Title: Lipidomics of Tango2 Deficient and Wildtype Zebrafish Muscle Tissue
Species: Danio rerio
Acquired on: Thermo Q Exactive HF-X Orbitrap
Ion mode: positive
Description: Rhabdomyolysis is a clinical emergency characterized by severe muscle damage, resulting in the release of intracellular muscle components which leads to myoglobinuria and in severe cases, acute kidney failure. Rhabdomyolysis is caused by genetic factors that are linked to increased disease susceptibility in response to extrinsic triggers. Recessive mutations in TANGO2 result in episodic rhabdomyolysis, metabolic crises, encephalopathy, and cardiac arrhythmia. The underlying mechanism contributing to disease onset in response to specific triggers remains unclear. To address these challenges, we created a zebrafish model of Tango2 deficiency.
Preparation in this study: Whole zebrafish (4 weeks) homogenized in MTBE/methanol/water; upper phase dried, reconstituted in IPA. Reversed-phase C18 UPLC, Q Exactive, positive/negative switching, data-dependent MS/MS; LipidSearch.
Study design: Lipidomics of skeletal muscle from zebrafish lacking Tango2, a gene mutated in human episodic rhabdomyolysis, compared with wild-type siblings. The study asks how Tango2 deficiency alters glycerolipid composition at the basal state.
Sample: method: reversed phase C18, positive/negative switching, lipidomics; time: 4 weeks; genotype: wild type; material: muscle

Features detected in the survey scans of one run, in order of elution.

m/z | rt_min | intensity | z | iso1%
1666.1528 | 8.91 | 1.2e7 | 1 | 81
218.8690 | 8.91 | 9.9e6 | - | -
1567.0597 | 8.91 | 9.1e6 | - | -
1518.0880 | 8.91 | 7.0e6 | 1 | 88
1650.0487 | 8.91 | 5.1e6 | - | -
595.4716 | 8.91 | 4.7e6 | - | -
657.5325 | 8.91 | 3.9e6 | - | -
738.5064 | 8.94 | 4.0e7 | 1 | 49
1622.1194 | 8.94 | 2.8e7 | 1 | 113
1496.0685 | 8.94 | 2.8e7 | 1 | 74
597.4879 | 8.94 | 2.7e7 | 1 | 43
1592.0668 | 8.94 | 1.6e7 | 1 | 106
1668.1016 | 8.94 | 1.5e7 | 1 | 124
1590.1194 | 8.94 | 9.9e6 | - | -
1481.1079 | 8.94 | 7.6e6 | 1 | 105
1455.0927 | 8.94 | 7.4e6 | 1 | 105
1690.1472 | 8.94 | 6.8e6 | - | -
1615.1179 | 8.94 | 5.9e6 | 1 | 140
839.5855 | 8.94 | 4.4e6 | - | -
760.5473 | 8.94 | 4.2e6 | - | -
1599.1223 | 8.96 | 3.7e7 | - | -
1522.0862 | 8.96 | 3.0e7 | 1 | 109
1546.0871 | 8.96 | 3.0e7 | 1 | 96
1484.0706 | 8.96 | 1.2e7 | 1 | 74
1602.1239 | 8.96 | 7.9e6 | 1 | 68
1458.0536 | 8.96 | 7.9e6 | 1 | 110
1544.0990 | 8.96 | 6.2e6 | - | -
884.5388 | 8.96 | 5.8e6 | - | -
900.5599 | 8.96 | 4.5e6 | - | -
670.5248 | 8.96 | 3.4e6 | - | -
623.5034 | 8.98 | 3.8e7 | 1 | 45
621.4881 | 8.98 | 2.3e7 | - | -
776.5202 | 8.98 | 2.1e7 | 1 | 51
1618.0861 | 8.98 | 1.3e7 | 1 | 100
909.5490 | 8.98 | 1.0e7 | 1 | 51
688.5279 | 8.98 | 6.2e6 | - | -
1556.0982 | 8.98 | 6.0e6 | - | -
1542.0661 | 8.98 | 5.8e6 | 1 | 86
1629.1309 | 8.98 | 5.3e6 | - | -
729.5557 | 8.98 | 4.9e6 | - | -
1530.0773 | 8.98 | 4.6e6 | - | -
649.5185 | 9.00 | 5.7e7 | 1 | 48
445.3677 | 9.00 | 1.4e7 | - | -
628.4937 | 9.00 | 1.3e7 | 1 | 45
1484.6319 | 9.00 | 1.0e7 | - | -
726.5438 | 9.00 | 8.8e6 | 1 | 44
928.5831 | 9.00 | 8.6e6 | 1 | 65
926.5758 | 9.00 | 6.4e6 | 1 | 47
1192.8045 | 9.00 | 4.5e6 | - | -
840.5901 | 9.00 | 4.4e6 | 1 | 79
593.4567 | 9.00 | 4.4e6 | - | -
1575.4305 | 9.00 | 3.6e6 | - | -
1631.0957 | 9.00 | 3.1e6 | - | -
333.2422 | 9.00 | 3.0e6 | - | -
1710.1522 | 9.02 | 1.6e7 | 1 | 99
842.5682 | 9.02 | 1.6e7 | 1 | 64
611.4673 | 9.02 | 1.4e7 | 1 | 49
868.5848 | 9.02 | 1.4e7 | 1 | 47
335.2579 | 9.02 | 8.7e6 | - | -
1153.7223 | 9.02 | 6.7e6 | 1 | 91
750.5431 | 9.02 | 3.4e6 | - | -
774.5061 | 9.02 | 2.8e6 | - | -
902.5674 | 9.04 | 3.9e7 | 1 | 59
714.5431 | 9.04 | 3.1e7 | 1 | 43
1686.1495 | 9.04 | 2.1e7 | 1 | 91
816.5517 | 9.04 | 1.5e7 | - | -
896.6178 | 9.04 | 1.4e7 | 1 | 62
1672.1398 | 9.04 | 1.4e7 | 1 | 82
1760.1632 | 9.04 | 1.2e7 | 1 | 128
918.5405 | 9.04 | 1.2e7 | 1 | 46
798.5632 | 9.04 | 1.2e7 | 1 | 46
1685.1408 | 9.04 | 1.1e7 | - | -
1486.6405 | 9.04 | 7.4e6 | - | -
1698.1533 | 9.04 | 5.8e6 | 1 | 85
1676.1614 | 9.04 | 5.7e6 | 1 | 90
1135.7118 | 9.04 | 5.5e6 | - | -
726.5064 | 9.04 | 3.8e6 | - | -
520.5091 | 9.04 | 3.6e6 | - | -
885.6053 | 9.04 | 3.6e6 | - | -
720.4963 | 9.04 | 3.6e6 | - | -
264.2686 | 9.04 | 2.9e6 | - | -
1721.4690 | 9.04 | 2.9e6 | - | -
787.5656 | 9.04 | 2.9e6 | - | -
1736.1662 | 9.06 | 1.7e7 | 1 | 98
826.5365 | 9.06 | 1.6e7 | - | -
762.5439 | 9.06 | 1.4e7 | 1 | 51
611.5033 | 9.06 | 1.1e7 | 1 | 46
682.5608 | 9.06 | 7.6e6 | 1 | 50
384.3259 | 9.06 | 6.0e6 | - | -
774.5649 | 9.06 | 6.0e6 | 1 | 45
816.5913 | 9.06 | 5.1e6 | - | -
701.5586 | 9.06 | 4.9e6 | - | -
1670.1293 | 9.06 | 4.6e6 | - | -
666.6014 | 9.06 | 3.1e6 | - | -
1502.4089 | 9.06 | 2.9e6 | 1 | 80
667.6138 | 9.09 | 2.6e7 | 1 | 51
1712.1627 | 9.09 | 1.9e7 | 1 | 77
685.6245 | 9.09 | 1.7e7 | 1 | 56
894.5423 | 9.09 | 1.0e7 | 1 | 64
824.5356 | 9.09 | 7.8e6 | 1 | 43
